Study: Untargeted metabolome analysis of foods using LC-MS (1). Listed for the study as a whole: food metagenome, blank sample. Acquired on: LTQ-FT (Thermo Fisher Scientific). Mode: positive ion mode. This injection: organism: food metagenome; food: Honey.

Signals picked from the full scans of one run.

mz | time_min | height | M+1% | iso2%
702.265 | 14.33 | 5.7e4 | - | -
475.165 | 14.33 | 4.1e4 | - | -
456.207 | 14.33 | 2.9e4 | - | -
219.026 | 14.33 | 2.4e4 | - | -
470.158 | 14.35 | 6.6e4 | - | -
385.134 | 14.35 | 5.7e4 | - | -
415.144 | 14.35 | 4.7e4 | - | -
487.144 | 14.35 | 3.6e4 | - | -
205.070 | 14.35 | 2.8e4 | - | -
503.160 | 14.35 | 2.5e4 | - | -
723.196 | 14.35 | 2.2e4 | - | -
414.045 | 14.37 | 5.8e4 | - | -
565.155 | 14.37 | 4.3e4 | - | -
321.118 | 14.37 | 4.0e4 | - | -
565.606 | 14.37 | 3.2e4 | - | -
423.149 | 14.37 | 3.2e4 | - | -
738.150 | 14.40 | 7.1e4 | - | -
789.165 | 14.40 | 7.0e4 | - | -
613.799 | 14.40 | 6.2e4 | - | -
397.133 | 14.40 | 5.6e4 | - | -
576.098 | 14.40 | 5.2e4 | - | -
594.108 | 14.40 | 5.1e4 | - | -
353.107 | 14.40 | 4.0e4 | - | -
345.139 | 14.40 | 3.7e4 | - | -
488.158 | 14.40 | 3.4e4 | - | -
458.158 | 14.40 | 2.8e4 | - | -
289.086 | 14.40 | 1.5e4 | - | -
342.139 | 14.43 | 6.2e4 | - | -
366.139 | 14.43 | 4.6e4 | - | -
310.113 | 14.43 | 3.1e4 | - | -
163.846 | 14.43 | 2.3e4 | - | -
394.612 | 14.45 | 7.5e4 | - | -
325.101 | 14.45 | 6.6e4 | - | -
198.097 | 14.45 | 4.3e4 | - | -
368.300 | 14.45 | 3.9e4 | - | -
550.146 | 14.45 | 3.6e4 | - | -
361.134 | 14.45 | 3.5e4 | - | -
237.096 | 14.45 | 3.1e4 | - | -
205.089 | 14.45 | 2.3e4 | - | -
405.138 | 14.45 | 2.2e4 | - | -
296.105 | 14.45 | 2.2e4 | - | -
667.209 | 14.45 | 2.2e4 | - | -
487.176 | 14.45 | 2.2e4 | - | -
222.097 | 14.45 | 2.1e4 | - | -
470.158 | 14.48 | 7.5e4 | - | -
339.128 | 14.48 | 6.6e4 | - | -
308.105 | 14.48 | 5.9e4 | - | -
344.126 | 14.48 | 4.6e4 | - | -
399.149 | 14.48 | 3.8e4 | - | -
520.964 | 14.48 | 3.6e4 | - | -
384.149 | 14.48 | 3.0e4 | - | -
469.119 | 14.48 | 2.8e4 | - | -
441.160 | 14.48 | 2.2e4 | - | -
502.220 | 14.50 | 6.9e4 | - | -
290.095 | 14.50 | 5.6e4 | - | -
397.134 | 14.50 | 5.1e4 | - | -
279.107 | 14.50 | 5.0e4 | - | -
1345.786 | 14.50 | 2.6e4 | - | -
327.690 | 14.50 | 2.4e4 | - | -
631.172 | 14.50 | 2.1e4 | - | -
373.113 | 14.50 | 1.7e4 | - | -
343.102 | 14.50 | 1.4e4 | - | -
668.232 | 14.53 | 6.9e4 | - | -
829.270 | 14.53 | 4.4e4 | - | -
391.123 | 14.53 | 3.4e4 | - | -
229.070 | 14.53 | 3.3e4 | - | -
638.035 | 14.53 | 3.3e4 | - | -
323.097 | 14.53 | 3.1e4 | - | -
541.140 | 14.53 | 2.7e4 | - | -
325.084 | 14.53 | 1.7e4 | - | -
325.129 | 14.53 | 1.6e4 | - | -
327.107 | 14.53 | 1.4e4 | - | -
489.169 | 14.56 | 7.9e4 | - | -
367.123 | 14.56 | 7.4e4 | - | -
460.369 | 14.56 | 5.8e4 | - | -
385.133 | 14.56 | 4.9e4 | - | -
198.097 | 14.56 | 4.3e4 | - | -
237.097 | 14.56 | 3.8e4 | - | -
651.222 | 14.56 | 3.1e4 | - | -
219.026 | 14.56 | 2.8e4 | - | -
685.258 | 14.56 | 1.5e4 | - | -
864.318 | 14.59 | 3.1e4 | - | -
384.150 | 14.59 | 3.0e4 | - | -
361.112 | 14.59 | 2.6e4 | - | -
291.107 | 14.59 | 2.6e4 | - | -
503.160 | 14.59 | 2.2e4 | - | -
552.411 | 14.61 | 5.0e4 | - | -
811.270 | 14.61 | 4.3e4 | - | -
394.578 | 14.61 | 4.2e4 | - | -
445.155 | 14.61 | 4.1e4 | - | -
294.154 | 14.61 | 2.9e4 | - | -
523.205 | 14.61 | 2.7e4 | - | -
328.120 | 14.61 | 2.7e4 | - | -
415.123 | 14.61 | 2.3e4 | - | -
381.139 | 14.61 | 2.2e4 | - | -
460.354 | 14.63 | 5.5e4 | - | -
355.123 | 14.63 | 5.4e4 | - | -
417.139 | 14.63 | 3.0e4 | - | -
261.097 | 14.63 | 2.9e4 | - | -
361.133 | 14.63 | 2.9e4 | - | -
577.197 | 14.63 | 2.7e4 | - | -
253.070 | 14.63 | 2.7e4 | - | -
1026.371 | 14.63 | 2.1e4 | - | -
219.086 | 14.63 | 1.9e4 | - | -
259.081 | 14.66 | 5.6e4 | - | -
388.093 | 14.66 | 5.3e4 | - | -
684.255 | 14.66 | 4.7e4 | - | -
243.086 | 14.66 | 4.1e4 | - | -
309.118 | 14.66 | 2.9e4 | - | -
357.134 | 14.66 | 1.5e4 | - | -
385.092 | 14.69 | 4.9e4 | - | -
487.177 | 14.69 | 2.7e4 | - | -
487.143 | 14.69 | 2.5e4 | - | -
727.207 | 14.69 | 2.2e4 | - | -
361.153 | 14.69 | 2.1e4 | - | -
342.136 | 14.69 | 1.5e4 | - | -
1381.012 | 14.71 | 7.6e4 | - | -
1104.822 | 14.71 | 6.1e4 | - | -
368.287 | 14.71 | 4.4e4 | - | -
369.138 | 14.71 | 2.9e4 | - | -
394.585 | 14.71 | 2.8e4 | - | -
793.223 | 14.71 | 2.6e4 | - | -
310.113 | 14.71 | 2.4e4 | - | -
789.138 | 14.71 | 2.4e4 | - | -
507.192 | 14.74 | 2.8e4 | - | -
337.112 | 14.74 | 2.6e4 | - | -
127.331 | 14.74 | 2.5e4 | - | -
290.095 | 14.76 | 6.4e4 | - | -
379.123 | 14.76 | 4.5e4 | - | -
273.097 | 14.76 | 3.5e4 | - | -
261.096 | 14.76 | 3.3e4 | - | -
450.785 | 14.76 | 3.2e4 | - | -
469.120 | 14.76 | 2.7e4 | - | -
450.222 | 14.76 | 2.6e4 | - | -
480.918 | 14.76 | 2.3e4 | - | -
327.694 | 14.76 | 1.9e4 | - | -
414.044 | 14.79 | 6.7e4 | - | -
594.108 | 14.79 | 5.5e4 | - | -
388.093 | 14.79 | 4.3e4 | - | -
277.091 | 14.79 | 3.8e4 | - | -
205.071 | 14.79 | 3.3e4 | - | -
325.124 | 14.79 | 2.5e4 | - | -
490.173 | 14.79 | 1.9e4 | - | -
308.105 | 14.82 | 6.2e4 | 15 | -
920.696 | 14.82 | 5.8e4 | - | -
385.133 | 14.82 | 5.0e4 | - | -
543.131 | 14.82 | 3.9e4 | - | -
409.133 | 14.82 | 3.1e4 | - | -
379.088 | 14.82 | 2.9e4 | - | -
752.555 | 14.82 | 2.4e4 | - | -
327.107 | 14.82 | 1.9e4 | - | -
433.133 | 14.84 | 5.9e4 | - | -
547.186 | 14.84 | 5.9e4 | - | -
424.960 | 14.84 | 5.4e4 | - | -
339.128 | 14.84 | 5.1e4 | - | -
502.220 | 14.84 | 5.0e4 | - | -
290.095 | 14.84 | 4.9e4 | - | -
577.196 | 14.84 | 3.7e4 | - | -
750.983 | 14.84 | 3.4e4 | - | -
747.861 | 14.84 | 2.9e4 | - | -
309.117 | 14.84 | 2.2e4 | - | -
199.060 | 14.84 | 2.1e4 | - | -
183.086 | 14.84 | 2.1e4 | - | -
307.094 | 14.84 | 1.5e4 | - | -
457.155 | 14.87 | 7.0e4 | - | -
428.147 | 14.87 | 4.6e4 | - | -
622.166 | 14.87 | 2.9e4 | - | -
489.201 | 14.87 | 1.9e4 | - | -
522.225 | 14.87 | 1.7e4 | - | -
385.092 | 14.89 | 4.5e4 | - | -
445.155 | 14.89 | 4.2e4 | - | -
261.097 | 14.89 | 4.0e4 | - | -
279.107 | 14.89 | 3.9e4 | - | -
399.149 | 14.89 | 3.8e4 | - | -
709.197 | 14.89 | 2.7e4 | - | -
229.071 | 14.89 | 2.5e4 | - | -
348.128 | 14.89 | 2.4e4 | - | -
253.070 | 14.89 | 1.8e4 | - | -
355.123 | 14.92 | 5.3e4 | - | -
342.139 | 14.92 | 4.9e4 | - | -
349.112 | 14.92 | 3.9e4 | - | -
517.175 | 14.92 | 3.2e4 | - | -
478.124 | 14.94 | 3.3e4 | - | -
366.139 | 14.94 | 2.7e4 | - | -
391.284 | 14.94 | 2.1e4 | - | -
502.203 | 14.97 | 6.0e4 | - | -
368.288 | 14.97 | 3.7e4 | - | -
670.708 | 14.97 | 2.6e4 | - | -
651.224 | 14.97 | 2.5e4 | - | -
323.097 | 14.97 | 2.4e4 | - | -
1026.367 | 14.97 | 1.7e4 | - | -
325.101 | 15.00 | 5.9e4 | - | -
409.133 | 15.00 | 3.8e4 | - | -
312.165 | 15.00 | 3.7e4 | - | -
341.107 | 15.00 | 2.7e4 | - | -
405.138 | 15.00 | 2.4e4 | - | -
403.144 | 15.00 | 2.0e4 | - | -
222.096 | 15.00 | 1.9e4 | - | -
195.086 | 15.00 | 1.7e4 | - | -
460.349 | 15.02 | 7.7e4 | - | -
